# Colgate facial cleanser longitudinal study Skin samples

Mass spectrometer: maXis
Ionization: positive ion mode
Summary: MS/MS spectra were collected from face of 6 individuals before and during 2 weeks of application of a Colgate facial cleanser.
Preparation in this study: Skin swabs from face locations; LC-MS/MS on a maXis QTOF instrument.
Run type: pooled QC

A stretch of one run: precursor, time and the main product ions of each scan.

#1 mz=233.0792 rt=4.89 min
strong (>30%): 233.0776
medium (5-30%): 215.1327

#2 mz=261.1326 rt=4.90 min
strong (>30%): 183.2342 259.2785

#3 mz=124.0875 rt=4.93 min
strong (>30%): 123.1135 124.0386 124.0871
medium (5-30%): 122.9709 123.0880

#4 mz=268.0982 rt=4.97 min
strong (>30%): 268.0968
medium (5-30%): 184.1134 212.1069
weak (<5%): 138.1334 155.0848 168.0713 196.1066 228.2360 229.2224 231.1180 240.0642 247.2310 249.1459 250.1412 258.0726

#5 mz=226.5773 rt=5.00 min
strong (>30%): 95.0841 111.1161 113.9632 125.0953 191.1825 200.0379 204.9696 209.1791 212.1096
medium (5-30%): 153.0836

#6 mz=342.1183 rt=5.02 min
strong (>30%): 268.0983
medium (5-30%): 184.1060 185.1227 212.1028 241.0265 269.0971 280.0821 286.1072 298.0693 316.0853 327.0811 333.0999 334.0961 340.0923 342.1190
weak (<5%): 184.0788 240.0091 252.0647 280.0605 314.0356 315.0579 333.2660

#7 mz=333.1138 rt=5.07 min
strong (>30%): 149.0557 238.0253 268.0988 269.1061 280.0646 298.0759 331.1948
medium (5-30%): 203.1453 296.1964 310.0648

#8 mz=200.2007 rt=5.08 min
strong (>30%): 200.2047
medium (5-30%): 125.0918 141.1228 158.9716 159.1385 176.0900 181.1290
weak (<5%): 122.8338 184.0560 184.2043

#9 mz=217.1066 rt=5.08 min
strong (>30%): 217.1060
medium (5-30%): 183.0957

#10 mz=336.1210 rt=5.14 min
strong (>30%): 336.1237
weak (<5%): 142.9589 210.0731 289.1649 311.7444 316.3532 322.2190

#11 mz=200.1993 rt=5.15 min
strong (>30%): 200.2031
medium (5-30%): 128.9476 139.1427 158.9489 164.1530 183.1018
weak (<5%): 153.9339

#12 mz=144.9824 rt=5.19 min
strong (>30%): 121.9665 144.9849
medium (5-30%): 86.0566 122.9721 131.9670

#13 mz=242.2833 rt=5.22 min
strong (>30%): 242.2863
medium (5-30%): 99.0434 153.0890 206.1978 207.1338 223.1320
weak (<5%): 224.1283

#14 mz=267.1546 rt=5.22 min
strong (>30%): 113.1319 123.0799 139.0766 143.0814 165.0888 173.0109 179.1407 184.1162 233.1185 233.2463 251.2008

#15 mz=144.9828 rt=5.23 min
strong (>30%): 121.9653 144.9845
medium (5-30%): 131.9626
weak (<5%): 85.0473

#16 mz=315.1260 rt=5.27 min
strong (>30%): 149.0599 268.0994
medium (5-30%): 145.1125 233.1163 248.9241 278.1778 313.1806

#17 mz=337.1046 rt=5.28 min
strong (>30%): 337.1022
medium (5-30%): 123.0453 204.1041 294.8207
weak (<5%): 211.0190 269.1382 273.0667 275.1743 293.1836 295.2010 303.1540 335.1882

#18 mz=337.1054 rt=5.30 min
strong (>30%): 337.1042
weak (<5%): 233.0749 249.0896 297.1681 308.0949 331.2250 335.1917

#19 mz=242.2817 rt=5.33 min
strong (>30%): 149.9872 200.2046 223.1296 227.1277
medium (5-30%): 183.1749 218.9635

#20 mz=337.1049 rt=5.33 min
strong (>30%): 337.1081
medium (5-30%): 200.8757 299.0414
weak (<5%): 163.0713 164.1790 247.0901 297.2363 335.1471 335.2253

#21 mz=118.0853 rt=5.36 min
strong (>30%): 118.0874
medium (5-30%): 117.0531

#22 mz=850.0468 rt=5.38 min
strong (>30%): 808.0046 850.0446
medium (5-30%): 172.9662 175.9833 227.9302 245.9340 250.9165 299.9200 388.9733 432.9402 451.9464 543.9819 563.9587 585.9572 635.9662 655.9698 675.9704 677.0106 695.9661 793.2163 809.0144 810.0105

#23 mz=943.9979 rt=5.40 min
strong (>30%): 943.9927
medium (5-30%): 274.8188 338.1841 391.1505 489.1793 573.0057 599.0368 676.4916
weak (<5%): 476.9048 626.3478 693.4463 788.8886 874.9029 924.9633

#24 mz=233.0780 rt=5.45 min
strong (>30%): 233.0788
medium (5-30%): 191.1477 207.0601

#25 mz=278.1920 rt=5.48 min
strong (>30%): 233.1529 278.1935
medium (5-30%): 192.0841 224.8252 225.0301 234.1465 237.1605 238.0312 254.9890 259.1319

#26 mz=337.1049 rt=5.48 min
strong (>30%): 337.1080
medium (5-30%): 164.9348 331.2130
weak (<5%): 151.8396 211.0602 257.2489 285.1882 295.0307 332.2106

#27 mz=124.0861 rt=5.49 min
strong (>30%): 124.0858
medium (5-30%): 123.9661 124.1201

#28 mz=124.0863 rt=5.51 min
strong (>30%): 124.0872
medium (5-30%): 123.0476 123.0908 123.9645

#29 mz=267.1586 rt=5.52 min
strong (>30%): 95.0511 267.1623
medium (5-30%): 154.9445 184.1142 207.0923 207.2103 239.1442 265.2071

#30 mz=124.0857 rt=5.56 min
strong (>30%): 124.0887
medium (5-30%): 123.9638
weak (<5%): 124.2721

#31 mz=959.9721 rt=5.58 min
strong (>30%): 303.2364 425.1317 956.9352 957.9799 959.9790
medium (5-30%): 98.9828 225.0714 283.8029 321.9249 367.0253 367.1042 461.2503 497.7266 620.5333 657.9825 732.0428 742.7228 826.9560 886.5778 901.9949 911.0486 958.1077

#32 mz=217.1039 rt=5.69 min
strong (>30%): 217.1063
medium (5-30%): 157.0860 161.9595 173.0829 177.1068 183.1707 202.0833 213.9688

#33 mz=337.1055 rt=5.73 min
strong (>30%): 337.1044
medium (5-30%): 232.8432 319.2364
weak (<5%): 273.9212 276.1786 320.1581 331.2259

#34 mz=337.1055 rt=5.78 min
strong (>30%): 337.1049
medium (5-30%): 293.1849
weak (<5%): 159.0439 207.1170 235.1252 275.2550 279.1577 320.2838 332.8264 334.7375

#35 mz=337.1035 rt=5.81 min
strong (>30%): 337.1044
medium (5-30%): 288.0500 335.1739
weak (<5%): 113.0587 279.2062 311.2231 313.1797 335.2809

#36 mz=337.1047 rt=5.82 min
strong (>30%): 337.1022
medium (5-30%): 177.1804 192.0629 283.1686
weak (<5%): 253.1360

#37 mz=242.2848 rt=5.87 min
strong (>30%): 242.2865
medium (5-30%): 99.0456 167.1383 200.2018
weak (<5%): 85.1018

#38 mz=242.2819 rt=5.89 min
strong (>30%): 100.0523 107.0505 129.0852 179.1884 201.1923 223.2061

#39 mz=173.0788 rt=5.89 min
strong (>30%): 173.0791
medium (5-30%): 120.0267 167.9463

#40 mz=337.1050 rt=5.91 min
strong (>30%): 337.1084
medium (5-30%): 162.9969 195.1181 331.2181 335.2004 335.2326
weak (<5%): 247.0021 247.1606 276.0115 328.3263

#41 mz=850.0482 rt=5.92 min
strong (>30%): 808.0070
medium (5-30%): 234.9600 236.9630 241.9672 248.9264 299.9254 359.9432 543.9578 563.9651 635.9841 655.9763 675.9852 693.9746 809.0186 850.0472
weak (<5%): 194.0004 265.2486 348.9767 548.9476 583.9957 696.0011 810.0157

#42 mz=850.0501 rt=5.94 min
strong (>30%): 807.9996 809.0146 850.0443
medium (5-30%): 227.9228 234.9730 273.1097 328.9676 431.9492 552.0158 563.9638 675.9906 695.9866 843.2385
weak (<5%): 266.8219 298.9100 304.9217 339.9471 565.9636 584.9681 636.9664 655.9890 828.0514

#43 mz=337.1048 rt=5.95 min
strong (>30%): 337.1058
weak (<5%): 312.1066 319.2179 330.1941 331.2170 335.1807 335.2177

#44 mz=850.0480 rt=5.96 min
strong (>30%): 808.0082 850.0509
medium (5-30%): 223.9574 271.9477 276.9761 299.9336 329.9679 340.9265 407.3831 411.9348 449.9461 543.9682 675.9754 808.9882
weak (<5%): 226.9237 265.0842 425.7963 431.9661 541.9647 561.9711 563.9626 655.9832

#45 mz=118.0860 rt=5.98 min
strong (>30%): 118.0844

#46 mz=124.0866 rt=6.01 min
strong (>30%): 123.9641 124.0867
medium (5-30%): 124.0412

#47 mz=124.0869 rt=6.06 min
strong (>30%): 124.0880
weak (<5%): 98.2936

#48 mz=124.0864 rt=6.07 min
strong (>30%): 124.0862
medium (5-30%): 124.0394

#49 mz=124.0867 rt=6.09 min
strong (>30%): 124.0863
medium (5-30%): 106.0636

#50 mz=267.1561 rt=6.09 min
strong (>30%): 267.1548
medium (5-30%): 137.0888 193.8953 219.1092 249.1480
weak (<5%): 117.0994

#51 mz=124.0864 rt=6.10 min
strong (>30%): 124.0869
medium (5-30%): 114.1108

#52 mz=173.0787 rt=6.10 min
strong (>30%): 173.0769
medium (5-30%): 131.9333 149.9353

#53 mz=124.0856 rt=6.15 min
strong (>30%): 124.0870
weak (<5%): 78.1101 83.0467

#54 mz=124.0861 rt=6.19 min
strong (>30%): 124.0853
medium (5-30%): 123.0867 123.9641 124.0378

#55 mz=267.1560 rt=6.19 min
strong (>30%): 267.1569
medium (5-30%): 199.1761 250.1138

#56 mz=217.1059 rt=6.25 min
strong (>30%): 217.1070
medium (5-30%): 151.9312 152.9574 174.9482 175.0684 193.0036

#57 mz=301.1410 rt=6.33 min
strong (>30%): 301.1441
medium (5-30%): 105.0550 107.0777 109.1034 113.0592 182.1634 241.2403 255.2588 258.0444 299.0634 299.2347
weak (<5%): 259.0559

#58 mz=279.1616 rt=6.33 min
strong (>30%): 149.0243
medium (5-30%): 179.1408 189.0731 205.0872 277.1036

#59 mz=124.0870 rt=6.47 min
strong (>30%): 124.0871
medium (5-30%): 123.9627

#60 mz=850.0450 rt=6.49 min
strong (>30%): 807.9980 850.0565
medium (5-30%): 246.9247 319.9355 412.9966 471.9701 583.9642 655.9650 675.9969 808.0790 809.0123 809.9954
weak (<5%): 258.9312 348.9719 381.9431 382.8736 440.9811 460.9884 523.9551 543.9695 563.9720 584.9907

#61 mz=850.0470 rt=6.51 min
strong (>30%): 807.9997 850.0424
medium (5-30%): 254.0018 274.1816 278.9718 299.9303 308.9661 316.9378 328.0035 337.1118 359.9535 563.9736 583.9624 675.9713 676.0178 809.0132
weak (<5%): 245.9322 248.9135 368.9809 452.9304 476.8088 561.9655

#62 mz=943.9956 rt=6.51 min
strong (>30%): 943.9925
medium (5-30%): 393.1388 401.0461 704.8624 905.1060 925.1049
weak (<5%): 136.9758 469.1166

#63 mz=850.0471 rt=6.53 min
strong (>30%): 807.9998 850.0424
medium (5-30%): 248.9146 256.9781 266.9980 269.9426 319.9386 320.9167 324.9289 563.9338 563.9785 675.9777 693.9858 809.0113 809.9919
weak (<5%): 228.9115 244.9157 299.9319 326.9579 388.9867 417.1154 451.9444
